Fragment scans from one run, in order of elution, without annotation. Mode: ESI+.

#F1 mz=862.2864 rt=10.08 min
S [over 30%]:
319.0928 376.1146 668.2042
M [10 to 30%]:
293.0982 377.1170 320.0948 650.1946 481.1576 669.2076 378.1122
W [up to 10%]:
651.1915 311.1075 463.1418 332.1084 670.2067 275.0893 294.1028 321.0869

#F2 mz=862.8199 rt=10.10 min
S [over 30%]:
319.0930 376.1150 668.2036 293.0978
M [10 to 30%]:
320.0958 669.2073 481.1573 378.1115 377.1192 321.0912 311.1081 650.1953
W [up to 10%]:
463.1458 670.2015 464.1494 651.1973 686.2177 348.1183

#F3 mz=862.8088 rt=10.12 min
S [over 30%]:
319.0933 376.1142 668.2059
M [10 to 30%]:
293.0982 377.1183 320.0967 669.2049 650.1940 311.1084 321.0908 463.1456
W [up to 10%]:
670.2017 481.1567 651.1992 378.1126 348.1207 294.1014 686.2098

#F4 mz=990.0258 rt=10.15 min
S [over 30%]:
321.1537 171.1384
M [10 to 30%]:
349.2220 271.1172 189.1495 322.1584 281.1747
W [up to 10%]:
350.2256 217.1071 161.0813 172.1418 303.1426 285.1318 153.1263 253.1062 272.1214 289.1287 905.2927

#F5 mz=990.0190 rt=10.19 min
S [over 30%]:
321.1545 171.1385 271.1168
M [10 to 30%]:
349.2218 189.1487 322.1576
W [up to 10%]:
161.0809 253.1068 281.1748 303.1444 829.4383 172.1417 350.2239 272.1218 289.1277 431.1934 669.3741 323.1584

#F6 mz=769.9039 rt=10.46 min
S [over 30%]:
237.2218 255.2325 311.2583 219.2111 329.2679
M [10 to 30%]:
211.1689 225.1862 565.4819 547.4696 583.4927 465.3945 483.4046 293.2480 312.2614 479.4085 238.2250 309.2428 295.2615

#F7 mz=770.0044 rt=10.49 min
S [over 30%]:
237.2215 219.2109 311.2575 255.2321 329.2681 565.4802
M [10 to 30%]:
238.2243 293.2470 465.3917 211.1699 547.4724 479.4095 253.2164 583.4910 225.1855 312.2589 483.4019 227.1649

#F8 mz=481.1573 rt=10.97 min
S [over 30%]:
319.0938
M [10 to 30%]:
320.0960 321.0900

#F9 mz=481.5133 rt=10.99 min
S [over 30%]:
319.0940
M [10 to 30%]:
320.0962 321.0895
W [up to 10%]:
376.1147 348.1196

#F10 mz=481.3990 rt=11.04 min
S [over 30%]:
319.0935
M [10 to 30%]:
320.0968 321.0903

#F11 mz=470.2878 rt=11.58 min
S [over 30%]:
470.2862
M [10 to 30%]:
322.0927 465.1625 448.3040 321.0886 341.2090
W [up to 10%]:
466.1575 320.0948

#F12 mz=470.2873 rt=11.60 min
S [over 30%]:
470.2876
M [10 to 30%]:
341.2103 448.3052
W [up to 10%]:
321.0913 322.0933 323.0926 342.2096

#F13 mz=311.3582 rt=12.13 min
S [over 30%]:
293.0779
M [10 to 30%]:
222.9994 294.0803 208.9838 209.9910
W [up to 10%]:
237.0152 295.0739 251.0310 210.9990 265.0829

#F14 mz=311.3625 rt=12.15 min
S [over 30%]:
293.0781
M [10 to 30%]:
222.9995 294.0800 209.9917 208.9837
W [up to 10%]:
251.0312 237.0145 295.0740 210.9986 265.0824

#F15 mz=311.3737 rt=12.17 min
S [over 30%]:
293.0777
M [10 to 30%]:
222.9998 294.0800 209.9911
W [up to 10%]:
208.9838 210.9991 295.0746 251.0306 237.0151 265.0833

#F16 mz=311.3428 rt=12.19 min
S [over 30%]:
293.0781
M [10 to 30%]:
294.0801 209.9912 208.9836 222.9995
W [up to 10%]:
295.0745 210.9982 237.0153 251.0313 265.0816

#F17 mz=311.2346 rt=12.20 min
S [over 30%]:
293.0780
M [10 to 30%]:
294.0800 223.0003 209.9908
W [up to 10%]:
208.9843 251.0292 237.0135 211.0006 295.0745 265.0810

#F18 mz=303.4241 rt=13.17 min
S [over 30%]:
175.1476 173.1319

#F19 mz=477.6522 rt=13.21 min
S [over 30%]:
432.3120
M [10 to 30%]:
433.3144 303.2322
W [up to 10%]:
304.2342 454.2934 434.3195 449.3376

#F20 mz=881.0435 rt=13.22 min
S [over 30%]:
454.2935 303.2323
M [10 to 30%]:
432.3108 455.2962
W [up to 10%]:
304.2353 433.3141 451.2844 451.7865

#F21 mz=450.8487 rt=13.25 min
S [over 30%]:
432.3113 303.2313
M [10 to 30%]:
433.3149 304.2349 325.2137
W [up to 10%]:
341.1788 175.1470 434.3192 449.3333 147.1171 285.2191 342.1848 156.1022

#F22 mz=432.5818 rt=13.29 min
S [over 30%]:
303.2320 304.2350
M [10 to 30%]:
175.1483
W [up to 10%]:
147.1183 176.1529 156.1017 305.2384 243.1743 247.1715 267.2112 263.2032

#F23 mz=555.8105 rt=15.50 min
S [over 30%]:
351.2800

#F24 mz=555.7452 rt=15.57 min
S [over 30%]:
351.2788
M [10 to 30%]:
352.2824

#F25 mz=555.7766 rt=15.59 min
S [over 30%]:
351.2786 352.2835

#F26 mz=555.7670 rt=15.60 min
S [over 30%]:
351.2791
M [10 to 30%]:
352.2823
W [up to 10%]:
353.2848

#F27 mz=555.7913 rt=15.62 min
S [over 30%]:
351.2792 352.2817
W [up to 10%]:
147.0928 282.2780 205.1975

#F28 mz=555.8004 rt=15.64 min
S [over 30%]:
351.2791
M [10 to 30%]:
352.2827
W [up to 10%]:
353.2879

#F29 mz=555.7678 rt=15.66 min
S [over 30%]:
351.2794
M [10 to 30%]:
352.2823
W [up to 10%]:
353.2855 282.2788

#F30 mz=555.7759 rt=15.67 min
S [over 30%]:
351.2788 352.2829
W [up to 10%]:
205.1955 282.2797

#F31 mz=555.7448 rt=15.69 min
S [over 30%]:
351.2791
M [10 to 30%]:
352.2820
W [up to 10%]:
353.2842 205.1912 282.2796

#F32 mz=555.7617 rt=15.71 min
S [over 30%]:
351.2798
M [10 to 30%]:
352.2808
W [up to 10%]:
282.2754

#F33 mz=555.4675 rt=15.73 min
S [over 30%]:
555.4665 351.2799
M [10 to 30%]:
352.2827

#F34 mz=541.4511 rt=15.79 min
S [over 30%]:
541.4510
M [10 to 30%]:
337.2621

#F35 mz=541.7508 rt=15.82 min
S [over 30%]:
337.2633
M [10 to 30%]:
200.1301 338.2676
W [up to 10%]:
205.1951

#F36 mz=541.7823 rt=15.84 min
S [over 30%]:
337.2640
M [10 to 30%]:
338.2668 200.1308

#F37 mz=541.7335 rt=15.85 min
S [over 30%]:
337.2632
M [10 to 30%]:
338.2661 200.1310

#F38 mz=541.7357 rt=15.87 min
S [over 30%]:
337.2636
M [10 to 30%]:
338.2654 359.2435 205.1934 331.2831
W [up to 10%]:
353.2655 313.2755 524.3828 525.8821 200.1304 359.7458

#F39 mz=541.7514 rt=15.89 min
S [over 30%]:
337.2635
M [10 to 30%]:
338.2679 313.2738 353.2649 524.3799 331.2851
W [up to 10%]:
525.3806 200.1330 360.2450 314.2783 524.8803

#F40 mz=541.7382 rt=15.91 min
S [over 30%]:
337.2636
M [10 to 30%]:
331.2854 338.2677 313.2745 314.2772 353.2659 525.3781
W [up to 10%]:
200.1310 339.2712 239.2358 359.2503

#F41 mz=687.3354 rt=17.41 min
S [over 30%]:
547.5067 395.2563 548.5107
M [10 to 30%]:
509.4939 305.2838 643.5021 396.2569 279.2696 307.3010 306.2810
W [up to 10%]:
249.2569 173.0192 511.4958 510.4942 549.5121 545.5311 644.5078 247.2408

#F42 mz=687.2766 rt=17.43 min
S [over 30%]:
547.5074 548.5128 395.2540 509.4908
M [10 to 30%]:
305.2839 643.5070 306.2829 279.2689
W [up to 10%]:
510.4938 545.5305 549.5145 263.2362 249.2543 291.2916 173.0236 307.2921 396.2615 644.5131

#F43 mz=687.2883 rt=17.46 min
S [over 30%]:
547.5063 509.4886 548.5109
M [10 to 30%]:
395.2549 305.2827 306.2815 279.2683 510.4956 643.5043
W [up to 10%]:
644.5031 396.2561 249.2566 179.1785 173.0216 545.5242

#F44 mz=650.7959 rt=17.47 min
S [over 30%]:
509.4924 510.4954
M [10 to 30%]:
511.4987
W [up to 10%]:
268.2631 285.2786 269.2684

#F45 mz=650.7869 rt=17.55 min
S [over 30%]:
509.4925 510.4966
M [10 to 30%]:
268.2637
W [up to 10%]:
511.4995 383.2552 211.2401 269.2664

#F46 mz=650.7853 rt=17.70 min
S [over 30%]:
509.4927 510.4951
M [10 to 30%]:
268.2634 511.4957
W [up to 10%]:
267.2676 383.2557 269.2697

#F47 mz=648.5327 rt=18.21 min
S [over 30%]:
509.4920 510.4951
M [10 to 30%]:
268.2616
W [up to 10%]:
391.2819 636.5332 605.4907 413.2643 622.5165 269.2831 623.5187 557.3583 648.5378 225.2223 270.2822 279.2632 360.2342 414.2701 267.2644

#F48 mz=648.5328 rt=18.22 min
S [over 30%]:
509.4917 510.4949
W [up to 10%]:
391.2841 605.4917 269.2835 383.2550 636.5326 623.5187 622.5182 413.2652 511.5016 648.5347 279.2674 286.2823 270.2885 637.5317 606.4915 426.2904

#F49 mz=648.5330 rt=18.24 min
S [over 30%]:
509.4911 510.4950
M [10 to 30%]:
605.4906 622.5132 648.5319
W [up to 10%]:
269.2842 268.2629 623.5245 267.2663 606.4918 391.2830 607.4993 283.2599 413.2617 426.3004

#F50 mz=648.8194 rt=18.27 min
S [over 30%]:
509.4922 510.4939
M [10 to 30%]:
605.4876 511.4957 622.5163 269.2843
W [up to 10%]:
636.5315 268.2635 279.2675 623.5234 606.4926

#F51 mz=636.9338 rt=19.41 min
S [over 30%]:
269.2834 593.4886
M [10 to 30%]:
285.2792 383.2546 594.4913 270.2863 495.5130
W [up to 10%]:
211.2403 365.2433 241.2530 286.2803 495.4832 622.5112 595.4980 155.1812 287.2940 180.0420 227.2348

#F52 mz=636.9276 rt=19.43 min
S [over 30%]:
269.2840 593.4883 285.2784
M [10 to 30%]:
383.2541 594.4948 270.2867 365.2434
W [up to 10%]:
271.2904 495.5112 384.2585 180.0408 286.2822 496.5174 241.2527 211.2429 595.4918 267.2681

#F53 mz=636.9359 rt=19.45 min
S [over 30%]:
269.2841 593.4882
M [10 to 30%]:
383.2549 285.2794 594.4912 270.2872 495.5107 211.2423
W [up to 10%]:
241.2522 365.2431 173.0197 384.2565 595.4945 286.2811 271.2915 538.5544 496.5189

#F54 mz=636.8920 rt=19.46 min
S [over 30%]:
269.2839 593.4892 285.2794
M [10 to 30%]:
594.4918 270.2880 383.2550 495.5139
W [up to 10%]:
211.2426 180.0407 365.2459 241.2522 384.2583 286.2821 271.2909 595.4968 173.0223 295.9909

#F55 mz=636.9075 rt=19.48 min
S [over 30%]:
269.2837 593.4893
M [10 to 30%]:
285.2781 594.4926 270.2866 383.2554
W [up to 10%]:
241.2514 365.2462 211.2431 495.5108 595.4947 384.2565 286.2820 271.2895 496.5138 299.2911 180.0435

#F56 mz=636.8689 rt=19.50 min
S [over 30%]:
269.2839 593.4895 285.2792 383.2552
M [10 to 30%]:
594.4939 495.5114 270.2865 365.2444
W [up to 10%]:
286.2812 241.2524 384.2614 211.2432 267.2697 595.4950 227.2385 496.5146 155.1782

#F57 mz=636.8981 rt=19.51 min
S [over 30%]:
269.2836 593.4889 285.2785
M [10 to 30%]:
594.4924 383.2552 270.2873
W [up to 10%]:
286.2825 365.2449 211.2418 595.4951 495.5123 241.2517 496.5136 384.2565 408.2847

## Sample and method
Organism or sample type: Sorangium cellulosum
Acquired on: maXis 4G
Method: SPL-MS2
Strain: So ce38
Medium: M medium
Extract: culture extract
Data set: Sorangium cellulosum So ce38 and So ceGT47, various media, auto-MS2 and SPL-MS2
